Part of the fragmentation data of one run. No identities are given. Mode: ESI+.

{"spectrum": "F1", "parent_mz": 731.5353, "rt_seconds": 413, "msms": [[255.2307, 100], [256.2340, 19], [731.5359, 14], [133.0850, 7], [89.0584, 5], [713.5051, 5]]}

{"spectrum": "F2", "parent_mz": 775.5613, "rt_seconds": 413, "msms": [[255.2307, 100], [256.2332, 18], [775.5629, 15], [133.0853, 8], [89.0586, 6]]}

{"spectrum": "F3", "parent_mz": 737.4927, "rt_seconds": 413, "msms": [[735.4877, 100], [737.4932, 10]]}

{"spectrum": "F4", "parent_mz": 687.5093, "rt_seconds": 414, "msms": [[255.2310, 100], [687.5075, 28], [256.2342, 17], [669.4792, 13], [133.0848, 7], [670.4799, 5], [89.0582, 4]]}

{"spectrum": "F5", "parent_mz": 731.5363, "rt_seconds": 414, "msms": [[255.2307, 100], [256.2342, 18], [731.5339, 16], [133.0851, 7], [89.0584, 7], [713.5054, 5]]}

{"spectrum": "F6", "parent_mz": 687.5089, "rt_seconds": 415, "msms": [[255.2307, 100], [687.5090, 27], [256.2339, 18], [669.4798, 13], [133.0844, 6], [89.0590, 5], [670.4849, 4]]}

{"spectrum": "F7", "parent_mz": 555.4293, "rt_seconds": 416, "msms": [[255.2309, 100], [256.2339, 18], [537.3999, 12], [538.4025, 5], [555.4304, 5]]}

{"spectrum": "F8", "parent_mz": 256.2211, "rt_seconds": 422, "msms": [[135.1169, 100], [95.0807, 77], [197.1151, 75], [75.0660, 68], [233.8976, 64], [85.1013, 57], [81.0681, 55], [85.0833, 52], [83.0864, 48], [237.9698, 45], [237.7523, 39], [239.1489, 39]]}

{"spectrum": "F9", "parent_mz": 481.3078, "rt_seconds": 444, "msms": [[481.3057, 100], [283.2619, 66], [479.3365, 18], [284.2685, 15], [133.0842, 13], [89.0589, 10], [177.1097, 9], [239.2350, 4], [166.0847, 3]]}

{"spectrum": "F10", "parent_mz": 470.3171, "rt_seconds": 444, "msms": [[283.2610, 100], [470.3109, 29], [284.2630, 24], [133.0846, 13], [239.2324, 8], [265.1748, 7], [285.2642, 7], [267.1604, 6], [275.2659, 6], [276.1550, 6], [228.2056, 6], [422.2591, 6], [223.1827, 6], [281.3172, 6], [215.1510, 6], [322.3037, 6], [233.1721, 5], [89.0591, 5], [102.0685, 5], [144.0714, 5], [318.2349, 5], [467.3223, 5], [81.0722, 5], [390.9526, 5], [83.0488, 4], [207.2126, 4], [240.2397, 4], [302.2093, 4]]}

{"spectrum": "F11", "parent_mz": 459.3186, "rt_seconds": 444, "msms": [[283.2606, 100], [457.3502, 82], [133.0841, 26], [284.2615, 18], [89.0597, 15], [310.3077, 13], [199.1234, 12], [177.1076, 9], [188.1140, 9], [285.2687, 8], [194.1129, 8], [131.0775, 7], [371.3177, 6], [225.0945, 6], [353.2221, 6], [182.0987, 6], [307.2765, 6], [162.1364, 5], [291.0374, 5], [451.0053, 5], [140.0733, 5], [240.2262, 5], [399.2999, 5], [83.0833, 5], [125.1252, 5], [308.2633, 5], [222.1247, 5], [165.1633, 5], [448.3068, 5], [221.2298, 4], [456.3224, 4], [401.3384, 4], [246.1987, 4]]}

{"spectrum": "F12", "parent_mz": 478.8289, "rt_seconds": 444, "msms": [[283.2638, 100], [284.2658, 23], [133.0828, 15], [98.9819, 11], [177.1137, 10], [89.0565, 9], [435.3752, 7], [85.1001, 7], [452.8205, 7], [476.3057, 6], [302.8055, 6], [314.7120, 6], [83.0834, 6], [239.2324, 6], [121.0836, 6], [237.1959, 6], [199.1699, 5], [356.3175, 5], [477.1547, 5], [221.2129, 5], [147.0788, 5], [453.2818, 5], [221.1345, 5], [279.1673, 5], [95.0875, 5], [120.0807, 5], [223.8450, 5], [123.1242, 4], [171.1310, 4], [229.0681, 4], [437.1803, 4]]}

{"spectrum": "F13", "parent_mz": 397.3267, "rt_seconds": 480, "msms": [[397.3276, 100], [251.1851, 7], [220.2075, 6], [249.2239, 6], [113.1135, 6], [361.3541, 6], [132.1014, 5], [175.0562, 5], [127.1501, 5], [375.7263, 5], [123.1181, 4], [395.3424, 3]]}

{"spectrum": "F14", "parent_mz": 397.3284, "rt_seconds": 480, "msms": [[397.3306, 100], [95.0849, 12], [273.0953, 8], [337.0852, 7], [378.3174, 7], [337.3150, 7], [237.2203, 6]]}

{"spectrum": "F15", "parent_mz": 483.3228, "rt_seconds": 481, "msms": [[481.3296, 100], [369.2637, 55], [481.4368, 48], [382.2689, 46], [243.1784, 45], [261.2491, 45], [111.1151, 42], [271.1666, 38], [256.1611, 36], [134.0907, 33], [160.0748, 33], [276.1391, 32], [169.1918, 31], [219.1589, 31], [463.3944, 29], [257.1984, 27], [336.3222, 27], [85.0942, 26], [115.1104, 26], [323.1507, 26], [133.0834, 25], [333.7454, 25], [480.5020, 25], [253.2773, 24], [405.8113, 24], [465.3900, 24], [151.1427, 23], [429.2971, 23], [481.4814, 23], [151.0905, 20], [240.1557, 19]]}

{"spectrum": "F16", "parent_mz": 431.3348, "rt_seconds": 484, "msms": [[311.2925, 100], [120.0801, 43], [166.0848, 42], [312.2949, 21], [166.0486, 7], [283.2587, 7], [167.0819, 4]]}

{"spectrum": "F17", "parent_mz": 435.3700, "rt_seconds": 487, "msms": [[98.9831, 100], [283.2607, 14], [433.3268, 10], [166.0469, 9], [284.2748, 8], [197.0119, 7], [249.0723, 7], [213.2252, 6], [231.9796, 6], [268.1830, 6], [251.1832, 5], [124.1188, 5], [213.0040, 5], [313.3065, 5], [215.0019, 5], [320.3190, 5], [111.0811, 5], [120.0789, 5], [267.1719, 5], [191.1745, 4], [109.1001, 4]]}

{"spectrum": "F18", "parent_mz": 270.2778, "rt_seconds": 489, "msms": [[270.2794, 100], [84.0808, 12], [83.0851, 9], [113.0582, 6]]}

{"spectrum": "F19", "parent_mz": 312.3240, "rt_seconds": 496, "msms": [[312.3274, 100], [270.2719, 11], [293.1229, 8], [88.0719, 7], [89.0593, 7], [277.1946, 7], [175.1306, 6], [310.3134, 5], [225.8384, 5], [159.1213, 5], [269.2014, 5], [81.0681, 5], [265.2545, 5], [201.1586, 4], [271.2616, 4], [85.0967, 4], [187.1408, 4], [211.8102, 4], [308.9064, 3], [310.1515, 3], [212.7621, 3], [224.1065, 3]]}

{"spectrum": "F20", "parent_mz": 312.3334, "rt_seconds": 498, "msms": [[142.0787, 100], [266.1975, 100], [294.2006, 88], [270.2723, 79], [309.0323, 79], [173.1254, 73], [85.0991, 70], [155.1403, 70], [175.1447, 70], [111.1133, 58], [310.3072, 52], [165.1625, 48]]}

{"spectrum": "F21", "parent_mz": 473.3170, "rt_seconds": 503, "msms": [[361.1924, 100], [473.3203, 58], [417.2552, 33], [249.0667, 31], [305.1278, 22], [418.2580, 13], [362.1921, 11], [173.0371, 10], [250.0718, 8], [306.1306, 7], [471.3276, 7], [109.0967, 5], [111.1134, 5], [95.0833, 4]]}

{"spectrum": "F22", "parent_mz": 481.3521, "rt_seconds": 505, "msms": [[481.3482, 100], [462.4328, 16], [262.2550, 9], [237.1761, 8], [446.4304, 8], [479.4381, 7], [419.2402, 7], [111.1171, 7], [289.2903, 7], [239.1967, 6], [95.0798, 5], [341.3326, 5], [257.2444, 5], [438.3900, 5], [169.1918, 4], [461.3921, 4], [463.4220, 4], [478.3227, 4], [191.1394, 4], [387.3506, 4], [98.9805, 3], [343.3312, 3], [380.2451, 3]]}

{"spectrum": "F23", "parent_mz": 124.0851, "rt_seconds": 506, "msms": [[124.0856, 100], [123.0879, 13], [124.0650, 4], [123.1149, 3]]}

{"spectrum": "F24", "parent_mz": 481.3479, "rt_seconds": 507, "msms": [[481.3481, 100], [87.0436, 8], [462.4306, 8], [311.2853, 7], [262.2407, 6], [121.0927, 5], [318.3167, 5], [103.0370, 5], [263.2530, 5], [98.9832, 4], [121.0689, 4], [359.3222, 4], [185.1662, 4], [103.0808, 4], [108.0871, 4], [217.1928, 4], [221.1424, 4], [227.1685, 4], [133.0874, 3], [243.2126, 3], [280.2592, 3], [397.3577, 3], [155.0657, 3], [227.2025, 3], [109.0622, 3], [187.0668, 3], [271.1427, 3], [355.1853, 3], [363.3374, 3], [408.4506, 3], [190.1702, 3], [463.4376, 3], [478.3609, 3], [219.1323, 3], [303.2805, 3], [475.7063, 3]]}

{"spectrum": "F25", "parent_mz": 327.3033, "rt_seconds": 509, "msms": [[284.2946, 100], [285.2950, 26], [327.3040, 9], [215.1761, 8], [173.1300, 6], [285.2657, 5], [269.2348, 5], [286.3081, 5], [283.2877, 5]]}

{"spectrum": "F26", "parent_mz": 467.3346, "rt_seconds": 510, "msms": [[467.3393, 100], [133.0854, 10], [95.0825, 9], [81.0331, 9], [447.4134, 8], [325.2536, 7], [85.0993, 7], [183.1726, 6], [205.1863, 6], [465.2832, 6], [118.0977, 6], [200.1134, 6], [347.3238, 6], [368.6988, 6], [422.3589, 6], [135.1131, 5], [208.0638, 5], [423.3835, 5], [155.0156, 5], [350.3203, 5], [225.0381, 5], [283.1710, 5], [316.1467, 4], [341.3391, 4], [421.3506, 4], [236.1007, 3], [465.3417, 3]]}

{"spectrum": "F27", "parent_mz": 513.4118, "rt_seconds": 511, "msms": [[513.4129, 100], [511.3589, 26], [117.0873, 1]]}

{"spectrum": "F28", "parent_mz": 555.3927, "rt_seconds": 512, "msms": [[555.3864, 100], [536.4636, 7], [133.0841, 6], [553.4904, 6], [535.4517, 6], [86.0608, 6], [552.4855, 4], [177.1104, 3], [89.0593, 3], [283.2660, 3], [553.4091, 3], [311.2923, 2], [144.1089, 2], [552.5413, 2], [85.0988, 2], [460.0040, 2], [175.1335, 2], [239.1481, 2], [155.1844, 2], [117.0925, 2], [434.1185, 2], [548.8629, 2], [277.2135, 2], [327.3186, 2], [341.3300, 2], [124.0878, 2], [165.0919, 2], [553.3566, 2], [108.0763, 2], [510.7680, 2], [291.2181, 2], [297.2726, 1], [183.1346, 1], [246.1815, 1], [434.3175, 1], [131.1753, 1]]}

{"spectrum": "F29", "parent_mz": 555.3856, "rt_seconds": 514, "msms": [[555.3869, 100], [86.0576, 10], [117.0915, 8], [535.4586, 7], [552.4802, 6], [553.4772, 3], [90.0614, 3], [227.1944, 3], [465.3641, 3], [177.1098, 3], [283.2613, 3], [283.1761, 3], [553.5112, 3], [312.2942, 2], [298.1940, 2], [537.5544, 2], [536.4494, 2], [125.0930, 2], [161.1167, 2], [263.1867, 2], [545.3906, 2], [553.3762, 2], [553.4105, 2], [261.0728, 2], [553.4469, 2], [301.1876, 2], [209.7827, 2], [536.5242, 2], [102.0631, 2], [458.4330, 2], [466.2910, 2], [89.0545, 2], [135.1088, 2], [206.1655, 2], [301.2383, 2], [311.2933, 2]]}

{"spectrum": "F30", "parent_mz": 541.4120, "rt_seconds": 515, "msms": [[541.4057, 100], [539.3943, 13], [283.2633, 12], [199.1296, 9], [282.2788, 8], [87.0431, 6], [284.2596, 6], [538.5377, 5], [175.1100, 4], [255.2372, 4], [391.2617, 4], [520.5431, 4], [363.3201, 4], [199.1729, 3], [301.3049, 3], [118.0980, 3], [446.7104, 3], [535.8767, 3], [538.3428, 3], [149.0437, 3], [538.4306, 3], [117.0872, 3], [175.1317, 3], [245.0640, 3], [522.4841, 3], [256.2703, 3], [195.1281, 2], [539.2645, 2], [399.3611, 2], [345.2997, 2], [523.5299, 2], [295.2703, 2], [311.2917, 2], [418.3626, 2], [538.4740, 2]]}

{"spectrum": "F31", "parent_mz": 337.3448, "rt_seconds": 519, "msms": [[337.3469, 100], [83.0863, 12], [111.1022, 10], [128.1075, 10], [321.3272, 10], [99.1171, 8], [121.0988, 8], [141.1607, 8], [151.1462, 8], [157.0890, 8], [267.2675, 7], [137.1310, 6], [79.0494, 6], [97.0937, 6], [135.1167, 5], [142.0782, 5], [157.0659, 5], [123.1173, 5]]}

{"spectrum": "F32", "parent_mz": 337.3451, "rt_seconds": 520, "msms": [[85.0990, 100], [95.0842, 67], [255.2715, 67], [321.3155, 56], [88.0734, 54], [303.3058, 51], [81.0677, 47], [207.2158, 47], [319.3313, 47], [267.2686, 46], [96.0886, 44], [87.0424, 42], [117.0638, 36], [209.8735, 32], [225.2227, 32], [111.1143, 29], [165.1624, 29], [241.1942, 29], [281.2608, 29], [97.0998, 28]]}

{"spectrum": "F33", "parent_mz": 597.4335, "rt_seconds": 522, "msms": [[597.4343, 100], [173.1517, 2], [339.3269, 2], [115.1113, 1], [117.0901, 1], [340.3326, 1], [594.4969, 1], [231.1941, 1], [185.1317, 1], [81.0291, 1], [175.1321, 1], [311.2939, 1], [233.1740, 1]]}

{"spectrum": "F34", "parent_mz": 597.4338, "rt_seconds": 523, "msms": [[597.4340, 100], [339.3258, 1], [594.4885, 1], [173.1510, 1]]}

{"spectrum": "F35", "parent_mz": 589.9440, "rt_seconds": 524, "msms": [[227.2000, 100], [199.1682, 88], [255.2317, 39], [171.1370, 38], [117.0904, 16], [115.1113, 12], [175.1308, 10], [200.1712, 9], [228.2027, 8], [233.1742, 7], [173.1563, 7], [339.3242, 6], [311.2914, 5], [256.2335, 4]]}

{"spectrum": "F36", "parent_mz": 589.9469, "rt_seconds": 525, "msms": [[227.1993, 100], [199.1675, 89], [171.1380, 46], [255.2313, 39], [117.0891, 33], [115.1115, 16], [228.2057, 12], [256.2347, 11], [175.1290, 9], [173.1514, 7], [233.1747, 6], [310.3131, 6], [86.0613, 5], [575.4503, 5], [174.1557, 5], [339.3196, 5], [172.1399, 5]]}

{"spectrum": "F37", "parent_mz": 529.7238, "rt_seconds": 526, "msms": [[227.1992, 100], [199.1684, 80], [117.0904, 53], [527.3955, 18], [175.1288, 17], [228.2048, 15], [233.1717, 15], [137.1029, 13], [275.2396, 9], [309.2536, 7], [265.2712, 6], [198.1834, 6], [467.4049, 6], [526.4241, 6], [115.0727, 6], [255.2304, 6], [367.2638, 6], [381.3210, 6], [149.1368, 5], [81.0672, 5], [291.2146, 5], [85.1011, 4], [238.2547, 4], [509.4726, 4], [200.1707, 4], [469.4333, 4], [136.1225, 4], [157.1128, 4]]}

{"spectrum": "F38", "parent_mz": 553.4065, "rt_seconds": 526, "msms": [[553.4079, 100], [111.1162, 1], [339.3225, 1], [551.5082, 1], [311.2947, 1], [227.2007, 1], [373.3878, 1], [550.4753, 1]]}

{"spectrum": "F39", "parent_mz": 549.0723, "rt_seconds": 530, "msms": [[199.1673, 100], [117.0890, 77], [175.1328, 76], [227.2012, 75], [171.1390, 55], [255.2319, 40], [256.2373, 27], [228.2033, 25], [291.2144, 21], [547.3513, 18], [478.0304, 16], [311.2919, 16], [112.0697, 15], [233.1674, 14], [200.1763, 13], [133.0906, 13], [137.1028, 13], [531.4265, 11], [429.3801, 11], [100.1280, 11], [176.1359, 10], [252.1800, 10], [337.2469, 10], [190.1186, 10], [309.3636, 10], [545.8204, 9], [119.0947, 9], [429.3309, 9], [522.3660, 9], [281.2959, 8], [95.0840, 8], [115.0705, 8], [197.1464, 8], [264.2692, 8], [290.8611, 8], [157.1162, 7]]}

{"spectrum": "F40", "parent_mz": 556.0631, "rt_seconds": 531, "msms": [[553.4097, 100], [554.4114, 39]]}

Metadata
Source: Homo sapiens
Mass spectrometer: maXis impact HD
Preparation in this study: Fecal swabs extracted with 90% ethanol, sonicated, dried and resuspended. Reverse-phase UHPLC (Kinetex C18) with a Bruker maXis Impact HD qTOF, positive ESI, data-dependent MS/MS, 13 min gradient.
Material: stool (fecal swab)
Method: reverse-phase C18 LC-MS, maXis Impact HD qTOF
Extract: 90% ethanol-water
Dataset: American Gut Phase 1 - Metabolomics
